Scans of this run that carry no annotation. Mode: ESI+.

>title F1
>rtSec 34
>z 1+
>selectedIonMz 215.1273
|mz|rel_int|
|:-:|:-:|
|215.1255|999|
|197.1332|51|
|197.1167|349|
|197.0810|251|
|197.0465|73|
|197.0274|71|
|197.0093|57|
|179.1064|540|
|179.0702|232|
|169.0860|125|
|161.0961|91|
|155.1060|452|
|155.0702|281|
|153.0901|57|
|151.1117|282|
|151.0750|412|
|141.0546|82|
|139.0757|73|
|137.0958|288|
|137.0595|126|
|133.1015|247|
|133.0651|56|
|127.1118|593|
|127.0754|120|
|123.0802|256|
|123.0440|53|
|121.8395|50|
|119.0854|106|
|118.9619|67|
|113.0599|78|
|111.0808|78|
|111.0446|66|
|109.1012|96|
|109.0648|427|
|107.0857|298|
|105.0708|66|

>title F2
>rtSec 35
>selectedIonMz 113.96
|mz|rel_int|
|:-:|:-:|
|113.9638|999|
|109.1803|15|

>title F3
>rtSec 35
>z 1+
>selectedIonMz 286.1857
|mz|rel_int|
|:-:|:-:|
|251.1271|134|
|244.9732|291|
|237.1332|55|
|226.9624|39|
|219.1227|572|
|217.0159|303|
|209.1172|61|
|131.0701|999|
|128.1251|34|
|125.0593|36|

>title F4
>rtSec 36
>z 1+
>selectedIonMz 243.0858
|mz|rel_int|
|:-:|:-:|
|225.0752|158|
|219.9498|32|
|215.0587|116|
|207.1379|97|
|207.1008|56|
|207.0648|295|
|197.0801|106|
|197.0480|61|
|195.0650|256|
|193.0493|392|
|183.0646|57|
|181.0492|767|
|180.0417|89|
|179.0701|127|
|167.1061|45|
|165.0909|36|
|165.0543|262|
|162.9979|39|
|161.0959|42|
|155.0700|999|
|153.0907|47|
|149.0957|119|
|147.0441|50|
|145.0168|31|
|140.0465|726|
|139.9819|191|
|137.0593|179|
|135.0442|41|
|133.0285|116|
|125.0961|37|
|123.0807|71|
|123.0441|135|
|121.1014|31|
|119.0493|33|
|109.0649|133|
|107.0858|51|

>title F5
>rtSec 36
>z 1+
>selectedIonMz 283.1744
|mz|rel_int|
|:-:|:-:|
|265.1405|773|
|265.1078|57|
|265.0164|44|
|247.1320|94|
|225.1092|86|
|205.1221|41|
|177.1118|140|
|165.0904|37|
|133.0858|999|

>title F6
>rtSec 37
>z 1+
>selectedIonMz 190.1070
|mz|rel_int|
|:-:|:-:|
|173.0805|885|
|166.9807|490|
|155.1063|46|
|155.0699|505|
|138.9852|193|
|137.0595|999|
|127.1129|26|
|127.0752|199|
|115.9700|166|
|113.9637|42|
|111.0440|120|
|109.0648|196|

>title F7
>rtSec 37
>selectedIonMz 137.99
|mz|rel_int|
|:-:|:-:|
|137.9867|649|
|120.0444|37|
|116.9662|18|
|114.9710|999|
|110.0683|30|
|110.0606|11|

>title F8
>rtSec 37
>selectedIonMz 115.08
|mz|rel_int|
|:-:|:-:|
|108.9885|999|
|105.8671|996|

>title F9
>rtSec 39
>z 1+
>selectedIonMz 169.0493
|mz|rel_int|
|:-:|:-:|
|169.0493|807|
|160.0568|10|
|154.0259|56|
|151.1116|20|
|151.0751|43|
|151.0388|11|
|141.0909|12|
|141.0544|999|
|133.0645|16|
|126.0311|190|
|125.0598|35|
|123.1168|13|
|123.0805|85|
|111.0443|51|
|111.0078|56|
|109.1013|14|
|109.0649|56|
|109.0286|307|
|107.0858|50|
|105.0701|19|

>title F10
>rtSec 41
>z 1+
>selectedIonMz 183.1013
|mz|rel_int|
|:-:|:-:|
|183.1013|673|
|165.0908|999|
|165.0546|53|
|159.9687|95|
|155.9748|14|
|155.1065|296|
|155.0703|69|
|147.0802|294|
|141.9770|55|
|141.9584|224|
|141.0908|124|
|140.0464|16|
|137.0959|639|
|137.0596|66|
|133.0286|143|
|131.9743|90|
|130.9661|10|
|129.0702|10|
|127.0754|147|
|125.0598|934|
|123.0805|675|
|123.0441|166|
|121.1014|16|
|119.0857|216|
|113.9638|596|
|113.0599|29|
|111.0808|11|
|109.1014|153|
|109.0647|45|
|107.0858|15|
|107.0494|13|
|105.0704|55|
|105.0339|35|
|101.0598|49|

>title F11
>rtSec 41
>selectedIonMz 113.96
|mz|rel_int|
|:-:|:-:|
|113.9638|999|
|108.9585|111|

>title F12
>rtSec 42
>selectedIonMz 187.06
|mz|rel_int|
|:-:|:-:|
|187.0601|52|
|169.0856|57|
|169.0488|41|
|163.9399|18|
|155.0336|999|
|151.0753|115|
|141.0906|54|
|141.0544|173|
|127.0754|31|
|127.0390|407|
|123.0805|338|
|118.9673|16|
|116.9521|16|
|112.0155|29|
|109.0649|17|
|109.0287|55|
|105.9351|19|
|105.0698|29|

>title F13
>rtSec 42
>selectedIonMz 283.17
|mz|rel_int|
|:-:|:-:|
|265.1407|890|
|265.0175|66|
|255.0306|55|
|177.1116|119|
|133.0858|999|

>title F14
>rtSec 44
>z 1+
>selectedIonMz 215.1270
|mz|rel_int|
|:-:|:-:|
|215.1250|999|
|204.9401|52|
|197.1170|288|
|179.1064|545|
|179.0704|115|
|173.0098|66|
|169.0860|118|
|161.0959|79|
|155.1065|574|
|155.0698|207|
|153.0906|50|
|151.1114|295|
|151.0754|198|
|146.9918|48|
|145.0985|45|
|137.0963|169|
|133.1012|235|
|127.1116|380|
|127.0752|99|
|125.0965|47|
|123.0803|101|
|119.0853|59|
|118.9632|232|
|113.0597|51|
|109.1013|211|
|109.0649|266|
|107.0856|235|

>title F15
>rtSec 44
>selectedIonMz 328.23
|mz|rel_int|
|:-:|:-:|
|283.1759|315|
|235.0128|46|
|177.1126|279|
|137.0382|48|
|133.0857|999|
|107.0202|45|

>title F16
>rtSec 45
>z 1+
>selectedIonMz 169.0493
|mz|rel_int|
|:-:|:-:|
|169.0493|776|
|154.0258|56|
|151.1114|16|
|151.0752|36|
|151.0387|12|
|141.0544|999|
|137.0235|11|
|126.0311|176|
|125.0597|33|
|123.1166|11|
|123.0804|64|
|111.0442|45|
|111.0077|64|
|109.0649|40|
|109.0286|304|
|107.0856|41|
|105.0702|13|

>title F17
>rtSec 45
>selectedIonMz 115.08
|mz|rel_int|
|:-:|:-:|
|108.8953|999|

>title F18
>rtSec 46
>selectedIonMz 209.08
|mz|rel_int|
|:-:|:-:|
|209.0784|999|
|203.9384|125|
|198.9002|41|
|194.0573|229|
|191.1422|36|
|191.1064|123|
|191.0699|104|
|181.0858|81|
|179.0346|32|
|178.0621|123|
|177.0544|158|
|173.1320|75|
|167.1066|42|
|163.1117|179|
|163.0749|81|
|151.1116|232|
|151.0751|266|
|151.0388|101|
|149.0959|245|
|149.0594|94|
|145.1011|110|
|135.0803|137|
|133.1010|167|
|131.0856|113|
|125.0600|147|
|123.0805|351|
|121.1013|132|
|121.0649|109|
|119.0854|40|
|116.9661|42|
|111.0806|77|
|109.1013|86|
|109.0649|200|
|107.0857|160|
|107.0492|35|
|105.0702|81|

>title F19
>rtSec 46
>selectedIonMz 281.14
|mz|rel_int|
|:-:|:-:|
|263.1240|104|
|263.0893|183|
|263.0389|999|
|258.0304|30|
|253.0546|91|
|251.1240|135|
|245.0279|141|
|235.0957|42|
|227.0210|28|
|225.0221|31|
|223.0946|164|
|221.0796|147|
|221.0273|107|
|220.0730|41|
|219.0478|42|
|209.0277|34|
|203.8292|27|
|195.0126|27|
|193.0862|30|
|192.0765|36|
|191.0699|23|
|191.0169|36|
|165.0899|115|
|161.0954|28|
|151.0738|48|
|147.0803|58|
|139.0373|42|
|135.0798|25|
|129.0701|25|
|125.0595|25|
|123.0806|31|
|121.1010|22|
|116.9663|41|
|105.0704|38|

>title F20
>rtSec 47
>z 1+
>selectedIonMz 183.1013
|mz|rel_int|
|:-:|:-:|
|183.1013|844|
|165.0908|999|
|159.9689|50|
|155.1064|337|
|155.0699|52|
|147.0802|266|
|141.9778|17|
|141.9586|127|
|141.0908|114|
|140.0465|16|
|137.0959|698|
|131.9739|22|
|127.0753|153|
|125.0597|995|
|123.0805|598|
|123.0442|143|
|121.0648|16|
|119.0857|215|
|113.9638|315|
|113.0599|40|
|109.1014|139|
|109.0649|47|
|107.0856|17|
|107.0493|11|
|105.0701|68|
|101.0598|44|

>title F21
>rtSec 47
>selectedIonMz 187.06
|mz|rel_int|
|:-:|:-:|
|187.0602|49|
|169.0859|34|
|169.0495|40|
|163.9397|17|
|155.0336|999|
|151.0752|69|
|141.0908|51|
|141.0544|178|
|128.9506|12|
|127.0752|20|
|127.0389|414|
|123.0805|212|
|116.9517|12|
|112.0157|35|
|109.1014|14|
|109.0648|15|
|109.0286|49|
|105.0702|24|

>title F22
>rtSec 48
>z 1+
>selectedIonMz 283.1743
|mz|rel_int|
|:-:|:-:|
|265.1407|478|
|265.0164|55|
|247.1320|17|
|239.1487|30|
|195.1227|17|
|177.1117|102|
|133.0858|999|

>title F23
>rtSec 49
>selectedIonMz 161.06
|mz|rel_int|
|:-:|:-:|
|148.0567|28|
|143.0704|25|
|139.0514|305|
|137.9867|999|
|133.1012|19|
|133.0647|24|
|126.0437|102|
|119.0853|16|
|119.0011|13|
|117.0698|21|
|117.0386|32|
|114.9711|236|
|113.0357|16|
|105.0700|20|
|104.0308|17|

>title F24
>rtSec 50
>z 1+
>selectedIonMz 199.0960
|mz|rel_int|
|:-:|:-:|
|199.0958|109|
|193.9470|73|
|181.1212|102|
|181.0857|542|
|181.0498|73|
|163.1116|57|
|163.0753|252|
|157.0853|21|
|155.0701|237|
|153.0907|221|
|153.0548|17|
|142.9810|20|
|141.0544|108|
|140.0465|999|
|139.0750|224|
|139.0388|37|
|135.1167|21|
|135.0803|306|
|127.1119|21|
|125.0960|22|
|125.0595|19|
|125.0237|21|
|123.0804|60|
|123.0441|188|
|121.1014|71|
|121.0646|52|
|117.0703|41|
|116.9665|19|
|111.1170|115|
|111.0806|184|
|111.0443|22|
|109.1014|43|
|109.0649|49|
|107.0857|84|
|105.0700|16|
|100.0760|75|

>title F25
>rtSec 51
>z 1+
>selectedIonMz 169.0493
|mz|rel_int|
|:-:|:-:|
|169.0493|767|
|154.0258|56|
|151.1113|10|
|151.0753|31|
|151.0384|10|
|141.0544|999|
|126.0311|185|
|125.0596|23|
|123.0805|44|
|111.0442|53|
|111.0079|56|
|109.0650|59|
|109.0286|294|
|107.0856|27|
|105.0702|10|

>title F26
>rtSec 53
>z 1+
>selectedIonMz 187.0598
|mz|rel_int|
|:-:|:-:|
|187.0599|48|
|169.0854|24|
|169.0493|42|
|155.0336|999|
|151.0752|48|
|141.0907|26|
|141.0544|187|
|127.0755|21|
|127.0389|437|
|123.0805|150|
|112.0156|33|
|109.1012|12|
|109.0650|12|
|109.0285|51|
|105.0701|17|

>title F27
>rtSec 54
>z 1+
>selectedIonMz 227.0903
|mz|rel_int|
|:-:|:-:|
|227.0917|354|
|209.1534|374|
|209.1166|431|
|209.0807|651|
|195.0648|188|
|191.1437|223|
|191.1059|243|
|181.1223|227|
|181.0851|294|
|181.0493|970|
|178.0619|422|
|167.1067|326|
|167.0701|999|
|165.0540|181|
|163.1112|323|
|155.0701|616|
|151.1116|467|
|151.0754|222|
|149.0959|369|
|145.1010|163|
|140.0467|351|
|139.0752|212|
|135.0804|235|
|133.1004|224|
|127.1117|191|
|125.0961|892|
|125.0595|638|
|123.0805|668|
|121.1013|368|
|121.0284|188|
|119.0856|173|
|111.0805|162|
|111.0441|170|
|109.1014|581|
|109.0649|352|
|107.0857|362|

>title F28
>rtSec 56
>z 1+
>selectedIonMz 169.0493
|mz|rel_int|
|:-:|:-:|
|169.0493|764|
|154.0258|69|
|151.0753|13|
|141.0544|999|
|126.0311|181|
|125.0595|26|
|123.0803|24|
|111.0441|32|
|111.0079|61|
|109.0650|24|
|109.0285|290|
|107.0859|17|

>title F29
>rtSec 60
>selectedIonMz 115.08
|mz|rel_int|
|:-:|:-:|
|103.7023|999|

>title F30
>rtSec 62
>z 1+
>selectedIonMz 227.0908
|mz|rel_int|
|:-:|:-:|
|227.0904|278|
|209.1539|223|
|209.1158|271|
|209.0805|571|
|209.0286|143|
|195.0647|150|
|191.1068|222|
|181.1217|111|
|181.0853|237|
|181.0492|744|
|178.0621|480|
|167.1067|183|
|167.0700|999|
|166.0621|169|
|163.1119|220|
|155.0700|500|
|153.0905|110|
|151.1116|266|
|151.0750|110|
|149.0958|175|
|141.0907|102|
|140.0464|300|
|139.0753|130|
|135.0803|125|
|133.1010|140|
|127.1116|170|
|125.0963|269|
|125.0597|399|
|123.0806|477|
|121.1014|306|
|121.0287|167|
|116.9662|102|
|111.0806|122|
|109.1014|427|
|109.0651|205|
|107.0857|218|

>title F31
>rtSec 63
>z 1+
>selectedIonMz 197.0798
|mz|rel_int|
|:-:|:-:|
|197.0799|186|
|182.0575|42|
|179.1057|101|
|179.0700|412|
|161.0963|48|
|155.1065|18|
|151.1114|60|
|151.0749|82|
|151.0388|999|
|149.0594|21|
|141.0545|18|
|137.0959|80|
|137.0596|45|
|133.1009|67|
|127.1120|11|
|125.0597|281|
|123.1172|11|
|123.0804|26|
|121.0649|20|
|119.0855|39|
|111.0443|28|
|109.1013|52|
|109.0651|29|
|107.0858|12|
|105.0702|21|

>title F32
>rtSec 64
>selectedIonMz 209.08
|mz|rel_int|
|:-:|:-:|
|209.0783|999|
|203.9382|59|
|194.0570|212|
|191.1062|107|
|191.0697|55|
|185.9278|37|
|181.0857|65|
|179.0340|42|
|178.0618|126|
|177.0543|73|
|173.1320|58|
|167.1062|42|
|163.1116|74|
|163.0749|65|
|151.1114|129|
|151.0752|77|
|151.0388|51|
|149.1317|31|
|149.0960|136|
|149.0594|77|
|145.1008|67|
|135.0804|88|
|133.1007|102|
|131.0854|46|
|125.0963|42|
|125.0597|89|
|123.0804|208|
|121.1012|76|
|121.0649|86|
|119.0855|42|
|116.9660|40|
|111.0805|23|
|109.1013|55|
|109.0648|94|
|107.0855|81|
|105.0701|42|

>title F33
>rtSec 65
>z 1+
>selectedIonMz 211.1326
|mz|rel_int|
|:-:|:-:|
|211.1310|255|
|200.9183|405|
|193.1221|294|
|193.0854|210|
|190.9341|85|
|182.9079|71|
|179.0698|73|
|175.1119|218|
|175.0760|46|
|169.1221|999|
|167.0697|32|
|165.1275|151|
|165.0906|105|
|153.0908|477|
|151.1116|379|
|151.0753|101|
|149.0594|141|
|147.1164|102|
|147.0803|79|
|137.0597|61|
|135.0804|711|
|133.1012|355|
|125.0960|36|
|125.0598|191|
|123.0807|139|
|123.0444|66|
|121.0651|34|
|119.0857|78|
|113.0598|32|
|111.0807|106|
|109.1012|115|
|109.0650|781|
|107.0858|168|
|107.0492|31|
|105.0701|142|
|105.0339|64|

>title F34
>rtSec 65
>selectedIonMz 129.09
|mz|rel_int|
|:-:|:-:|
|129.0909|546|
|111.1169|31|
|111.0806|999|
|111.0443|31|
|101.0598|100|

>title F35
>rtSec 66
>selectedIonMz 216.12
|mz|rel_int|
|:-:|:-:|
|199.0962|164|
|198.1490|42|
|192.9478|144|
|181.0856|999|
|174.9368|11|
|163.0753|120|
|153.0907|53|
|139.0750|67|
|135.0805|64|
|121.0649|10|
|111.0807|29|

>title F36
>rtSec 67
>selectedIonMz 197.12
|mz|rel_int|
|:-:|:-:|
|182.0571|35|
|179.1052|50|
|179.0699|406|
|161.0957|22|
|151.1115|29|
|151.0744|60|
|151.0388|999|
|149.0596|27|
|137.0959|48|
|137.0593|31|
|133.1013|33|
|125.0597|289|
|123.0807|13|
|121.0648|14|
|119.0858|23|
|111.0440|20|
|110.0367|21|
|109.1012|31|
|109.0650|24|
|107.0858|16|

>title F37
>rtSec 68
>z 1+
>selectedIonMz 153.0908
|mz|rel_int|
|:-:|:-:|
|153.0908|456|
|150.0145|10|
|147.9563|13|
|141.9703|20|
|135.1168|138|
|135.0802|292|
|135.0437|21|
|130.0170|11|
|129.9856|16|
|125.0960|170|
|125.0597|999|
|121.0286|57|
|117.0698|42|
|111.0806|159|
|111.0442|920|
|110.0362|98|
|109.1014|154|
|109.0651|60|
|107.0858|432|
|107.0492|54|
|105.0695|13|

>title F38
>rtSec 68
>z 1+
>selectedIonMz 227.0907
|mz|rel_int|
|:-:|:-:|
|227.0903|268|
|209.1534|127|
|209.1154|256|
|209.0802|706|
|195.0649|159|
|191.1426|126|
|191.1063|244|
|181.1217|107|
|181.0854|267|
|181.0491|877|
|178.0621|584|
|167.1065|216|
|167.0700|999|
|166.0623|162|
|165.0540|151|
|163.1116|195|
|163.0749|114|
|155.0701|566|
|153.0907|109|
|151.1116|152|
|151.0751|162|
|149.0955|144|
|145.1010|127|
|141.0907|112|
|140.0467|263|
|139.0750|255|
|135.0804|121|
|133.1010|151|
|125.0963|246|
|125.0597|284|
|123.0804|385|
|121.1010|285|
|121.0283|140|
|109.1014|217|
|109.0649|153|
|107.0856|158|

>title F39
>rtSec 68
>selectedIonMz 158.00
|mz|rel_int|
|:-:|:-:|
|158.0025|48|
|140.0784|14|
|140.0344|11|
|125.0025|999|
|112.0840|15|
|111.9687|69|
|106.9922|908|
|102.0916|16|

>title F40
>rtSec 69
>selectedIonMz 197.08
|mz|rel_int|
|:-:|:-:|
|197.0802|166|
|182.0567|21|
|179.1054|46|
|179.0700|419|
|161.0961|21|
|151.1113|26|
|151.0746|62|
|151.0388|999|
|149.0592|20|
|141.0548|10|
|137.0960|42|
|137.0596|25|
|133.1012|38|
|125.0597|285|
|123.0802|13|
|119.0860|17|
|111.0440|18|
|110.0363|19|
|109.1015|22|
|109.0651|20|
|107.0855|12|

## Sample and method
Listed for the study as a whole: Homo sapiens, Felis catus
Instrument: qExactive
Study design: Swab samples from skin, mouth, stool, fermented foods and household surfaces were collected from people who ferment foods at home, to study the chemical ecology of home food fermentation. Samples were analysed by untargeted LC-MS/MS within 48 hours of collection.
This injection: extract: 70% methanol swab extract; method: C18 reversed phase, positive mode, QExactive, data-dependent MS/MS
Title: Fermentation Festival Samples GNPS
